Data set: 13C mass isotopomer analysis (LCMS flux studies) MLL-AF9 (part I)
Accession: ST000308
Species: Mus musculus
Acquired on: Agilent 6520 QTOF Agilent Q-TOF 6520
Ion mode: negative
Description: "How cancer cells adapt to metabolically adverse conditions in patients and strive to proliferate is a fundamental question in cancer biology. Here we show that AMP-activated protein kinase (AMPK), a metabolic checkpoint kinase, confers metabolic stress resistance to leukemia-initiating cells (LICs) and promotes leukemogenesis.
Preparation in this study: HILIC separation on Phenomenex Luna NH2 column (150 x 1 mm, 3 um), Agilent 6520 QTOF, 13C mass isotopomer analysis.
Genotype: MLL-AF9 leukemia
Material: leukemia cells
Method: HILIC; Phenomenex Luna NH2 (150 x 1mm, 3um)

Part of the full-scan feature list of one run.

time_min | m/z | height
10.66 | 465.147 | 2.5e3
10.66 | 432.122 | 1.7e3
10.66 | 171.137 | 1.6e3
10.68 | 210.934 | 3.0e3
10.68 | 356.993 | 1.4e3
10.70 | 143.106 | 2.1e3
10.70 | 195.033 | 1.4e3
10.71 | 331.101 | 2.8e3
10.71 | 276.047 | 1.5e3
10.73 | 289.062 | 1.5e3
10.75 | 777.405 | 2.7e3
10.75 | 217.008 | 2.7e3
10.75 | 772.499 | 1.8e3
10.75 | 780.527 | 1.5e3
10.75 | 214.911 | 1.4e3
10.75 | 271.153 | 1.3e3
10.76 | 775.903 | 4.4e3
10.76 | 162.040 | 1.3e3
10.78 | 336.897 | 2.5e3
10.78 | 288.909 | 1.9e3
10.78 | 136.935 | 1.7e3
10.80 | 233.924 | 2.3e3
10.80 | 638.213 | 1.3e3
10.80 | 146.867 | 1.2e3
10.81 | 286.911 | 4.0e3
10.81 | 757.914 | 2.4e3
10.81 | 234.922 | 1.8e3
10.83 | 776.905 | 3.9e3
10.85 | 877.444 | 2.7e3
10.86 | 758.418 | 2.4e3
10.86 | 579.077 | 1.9e3
10.86 | 878.946 | 1.5e3
10.88 | 780.469 | 1.7e3
10.90 | 307.113 | 2.5e3
10.91 | 673.486 | 1.3e3
10.91 | 503.096 | 1.2e3
10.93 | 877.945 | 2.5e3
10.93 | 215.033 | 1.4e3
10.93 | 859.453 | 1.3e3
10.96 | 780.480 | 1.5e3
10.98 | 327.032 | 2.2e3
11.05 | 465.154 | 2.1e3
11.05 | 121.029 | 1.3e3
11.06 | 746.513 | 1.6e3
11.13 | 772.479 | 1.4e3
11.13 | 195.810 | 1.3e3
11.15 | 326.758 | 4.5e3
11.16 | 154.879 | 2.2e3
11.16 | 620.545 | 1.3e3
11.21 | 210.841 | 3.5e3
11.21 | 212.838 | 1.6e3
11.21 | 303.000 | 1.5e3
11.23 | 272.793 | 4.1e3
11.23 | 208.844 | 2.8e3
11.23 | 386.714 | 2.1e3
11.23 | 96.921 | 1.2e3
11.25 | 442.675 | 3.6e3
11.25 | 235.180 | 1.5e3
11.25 | 448.666 | 1.3e3
11.26 | 94.924 | 5.7e3
11.26 | 502.631 | 4.0e3
11.26 | 564.584 | 1.6e3
11.26 | 498.636 | 1.5e3
11.28 | 444.672 | 4.1e3
11.28 | 504.627 | 2.9e3
11.28 | 465.161 | 2.1e3
11.28 | 440.679 | 1.6e3
11.30 | 150.885 | 5.5e3
11.30 | 562.586 | 2.7e3
11.30 | 446.669 | 2.6e3
11.30 | 324.760 | 2.4e3
11.30 | 384.716 | 2.0e3
11.30 | 506.625 | 1.5e3
11.30 | 794.423 | 1.3e3
11.31 | 152.882 | 5.7e3
11.31 | 560.590 | 3.1e3
11.31 | 305.022 | 3.0e3
11.31 | 118.969 | 2.8e3
11.31 | 299.021 | 1.3e3
11.33 | 558.592 | 2.5e3
11.35 | 328.755 | 3.5e3
11.36 | 345.090 | 1.6e3
11.36 | 387.026 | 1.2e3
11.38 | 223.019 | 2.5e3
11.38 | 738.499 | 1.3e3
11.40 | 142.019 | 3.5e3
11.40 | 618.548 | 1.2e3
11.41 | 854.503 | 1.8e3
11.41 | 330.752 | 1.7e3
11.41 | 271.154 | 1.2e3
11.43 | 334.125 | 1.9e3
11.43 | 465.154 | 1.8e3
11.45 | 212.838 | 1.9e3
11.46 | 910.462 | 1.2e3
11.48 | 500.634 | 2.9e3
11.48 | 852.505 | 2.2e3
11.48 | 329.922 | 2.1e3
11.51 | 406.156 | 1.3e3
11.53 | 165.039 | 2.7e3
11.56 | 391.290 | 1.3e3
